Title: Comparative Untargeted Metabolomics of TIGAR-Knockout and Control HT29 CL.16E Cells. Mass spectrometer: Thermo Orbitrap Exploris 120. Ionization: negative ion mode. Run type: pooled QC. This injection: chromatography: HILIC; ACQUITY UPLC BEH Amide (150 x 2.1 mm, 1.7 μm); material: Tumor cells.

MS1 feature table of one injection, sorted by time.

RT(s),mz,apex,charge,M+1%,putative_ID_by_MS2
146,153.9816,6.4e6,-,-,
148,135.9451,1.7e7,-,-,
152,114.9363,5.6e6,-,-,
153,122.9758,6.5e6,-,-,C2H3O4S-
154,123.9021,3.8e6,-,-,
159,202.0788,3.8e6,-,-,
160,215.0142,3.6e6,-,-,
160,213.0171,1.0e7,-,-,
165,122.9758,2.9e7,1,2,C2H3O4S-
165,94.9808,3.5e6,-,-,
166,689.9963,9.8e6,1,30,
166,687.9992,7.7e6,1,27,
168,135.9451,1.8e7,-,-,
168,137.9406,7.2e6,-,-,
176,820.5633,4.2e6,1,43,
178,792.5318,1.0e7,1,46,
178,794.5437,5.5e6,1,41,
178,129.0306,3.5e6,1,5,
179,282.0499,9.4e6,1,9,
180,129.0306,3.6e6,1,5,
180,766.5165,1.2e7,1,41,
180,764.5004,4.2e6,1,41,
183,213.0171,8.8e6,1,7,C6H10ClO6-
187,226.0277,4.7e6,1,12,
191,224.0677,6.8e6,1,9,C9H10N3O4-
191,287.0634,4.1e6,1,10,
191,552.2732,4.3e6,1,31,
192,528.2732,5.4e6,1,29,
193,506.2888,4.5e6,1,25,C24H45NO8P-
193,526.2575,5.0e6,1,27,
194,137.9867,5.7e6,1,2,
204,98.0247,3.9e6,1,5,
208,485.0917,6.1e6,1,21,
208,556.3178,3.7e6,1,28,C26H52ClNO7P-
209,98.0247,1.2e7,1,4,
210,273.1279,4.2e6,1,12,
212,530.3023,6.3e6,1,25,
213,286.0503,2.1e7,1,12,
213,221.0123,1.4e7,-,-,
213,115.0037,6.6e6,-,-,
213,195.0332,3.5e6,-,-,
214,224.0676,7.5e7,1,10,C9H10N3O4-
214,256.0397,5.9e7,1,8,
214,305.0562,4.8e7,1,8,
214,225.0517,3.7e7,1,9,
214,258.0554,2.3e7,1,10,
214,227.0673,1.8e7,1,9,C9H11N2O5-
214,241.1194,1.7e7,1,13,
214,597.3045,1.5e7,1,34,
214,329.0926,1.2e7,1,11,
214,488.0913,1.2e7,1,19,
214,272.0347,1.1e7,-,-,
214,242.0782,1.0e7,-,-,
214,261.0551,1.0e7,-,-,
214,257.0238,1.0e7,-,-,
214,306.0404,9.9e6,-,-,
214,226.0833,9.6e6,-,-,
214,187.0419,9.2e6,-,-,
214,180.0778,9.2e6,-,-,
214,212.0677,8.3e6,-,-,
214,485.0916,7.7e6,1,25,
214,274.0503,7.7e6,-,-,
214,338.0124,7.6e6,-,-,
214,71.0138,7.6e6,-,-,
214,243.0445,7.4e6,-,-,
214,201.0880,7.1e6,-,-,
214,101.0244,6.8e6,-,-,
214,259.0394,6.3e6,-,-,
214,526.1652,6.2e6,1,25,
214,213.0517,5.9e6,-,-,
214,599.3202,5.9e6,1,29,
214,98.0247,5.6e6,-,-,
214,491.0908,5.6e6,-,-,
214,482.0918,5.5e6,-,-,
214,125.0357,5.5e6,-,-,C5H5N2O2-
214,113.0356,5.2e6,-,-,
214,149.0357,4.9e6,-,-,
214,258.0730,4.8e6,1,26,
214,288.0297,4.7e6,-,-,
214,254.0241,4.7e6,-,-,
214,524.2994,4.6e6,1,28,
214,190.0370,4.5e6,-,-,
214,275.0344,4.5e6,-,-,
214,522.2836,4.3e6,1,25,
214,457.0966,4.2e6,-,-,
214,105.9968,4.1e6,-,-,
214,99.0088,4.0e6,-,-,
214,341.0319,3.9e6,-,-,
214,227.1037,3.9e6,-,-,
214,290.0275,3.8e6,-,-,
214,218.1033,5.7e8,1,10,
214,89.0244,3.4e8,1,3,
214,88.0404,8.5e7,1,3,C3H6NO2-
214,330.0402,8.4e7,1,12,C11H12N3O7S-
214,271.0572,8.3e7,1,11,
214,273.0664,3.4e7,1,9,
214,210.0173,3.0e7,1,3,C5H9NO6P-
214,202.0788,2.5e7,1,12,
214,253.0466,2.0e7,1,9,
214,146.0823,1.5e7,1,10,
